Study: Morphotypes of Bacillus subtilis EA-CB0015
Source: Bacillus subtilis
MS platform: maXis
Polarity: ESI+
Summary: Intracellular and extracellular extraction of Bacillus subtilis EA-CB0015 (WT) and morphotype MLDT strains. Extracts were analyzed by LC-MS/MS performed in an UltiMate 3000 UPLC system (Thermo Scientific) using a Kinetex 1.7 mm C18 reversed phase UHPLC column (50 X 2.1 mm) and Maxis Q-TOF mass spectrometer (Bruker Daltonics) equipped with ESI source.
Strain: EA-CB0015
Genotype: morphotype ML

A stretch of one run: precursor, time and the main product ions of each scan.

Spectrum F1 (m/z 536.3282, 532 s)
147.119 [4]
253.043 [100]
254.044 [14]
271.056 [8]
282.277 [14]
283.283 [4]
309.104 [96]
310.107 [21]
327.115 [12]
365.166 [94]
366.171 [26]
383.176 [7]
421.230 [7]

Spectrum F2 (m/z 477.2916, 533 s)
105.070 [5]
147.118 [13]
148.123 [4]
177.008 [4]
251.048 [3]
253.005 [6]
253.043 [100]
254.043 [15]
271.057 [9]
309.105 [44]
310.104 [6]
327.106 [5]
365.170 [14]
366.171 [9]

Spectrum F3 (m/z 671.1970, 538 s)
403.166 [4]
467.108 [100]
468.110 [17]
469.102 [14]
470.107 [3]

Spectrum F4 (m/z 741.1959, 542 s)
149.048 [13]
167.057 [64]
225.045 [29]
239.095 [28]
281.049 [12]
285.011 [12]
299.060 [100]
300.060 [32]
301.061 [16]
344.975 [16]
355.064 [12]
359.027 [57]
360.026 [13]
415.036 [17]

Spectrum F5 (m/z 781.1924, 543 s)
167.055 [9]
223.063 [15]
285.005 [15]
286.014 [13]
287.009 [18]
299.059 [39]
301.060 [10]
302.063 [12]
355.069 [27]
356.070 [24]
357.068 [29]
359.029 [23]
361.029 [10]
781.189 [100]

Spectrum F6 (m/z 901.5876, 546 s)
286.240 [1]
299.251 [2]
300.260 [1]
313.266 [2]
327.283 [1]
537.486 [2]
631.336 [4]
632.320 [1]
645.294 [2]
645.350 [10]
646.349 [2]
659.362 [7]
661.380 [2]
901.588 [100]

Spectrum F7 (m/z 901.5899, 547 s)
267.105 [1]
279.097 [1]
299.255 [2]
300.263 [3]
313.269 [2]
314.281 [3]
538.489 [1]
645.345 [14]
646.352 [5]
647.359 [1]
659.357 [3]
660.358 [2]
739.543 [1]
901.584 [100]

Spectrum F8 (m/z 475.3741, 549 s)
121.070 [4]
159.118 [4]
225.116 [4]
253.039 [11]
267.120 [5]
291.133 [5]
293.123 [5]
307.111 [6]
307.194 [5]
309.102 [5]
312.129 [4]
363.171 [7]
417.253 [6]
475.373 [100]

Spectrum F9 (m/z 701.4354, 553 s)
133.094 [7]
189.093 [9]
226.964 [7]
244.153 [7]
253.148 [7]
299.054 [9]
311.288 [14]
312.298 [9]
313.305 [10]
359.191 [7]
367.153 [9]
414.401 [8]
537.482 [11]
701.433 [100]

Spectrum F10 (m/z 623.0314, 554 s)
289.942 [9]
331.953 [15]
351.957 [9]
353.954 [8]
393.968 [29]
413.976 [15]
415.974 [19]
455.988 [22]
475.992 [25]
477.989 [43]
540.006 [100]
541.008 [11]
558.016 [33]
623.033 [75]

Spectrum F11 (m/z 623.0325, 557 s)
331.952 [19]
349.962 [6]
351.959 [13]
373.962 [8]
393.970 [30]
413.976 [18]
415.970 [10]
455.987 [25]
475.990 [27]
477.988 [40]
540.005 [100]
541.006 [12]
558.016 [37]
623.030 [93]

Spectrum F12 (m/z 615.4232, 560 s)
140.093 [5]
177.054 [16]
183.104 [5]
190.915 [6]
224.137 [4]
245.115 [39]
263.122 [5]
380.965 [4]
393.297 [39]
394.292 [8]
409.306 [5]
560.480 [5]
598.266 [6]
615.426 [100]
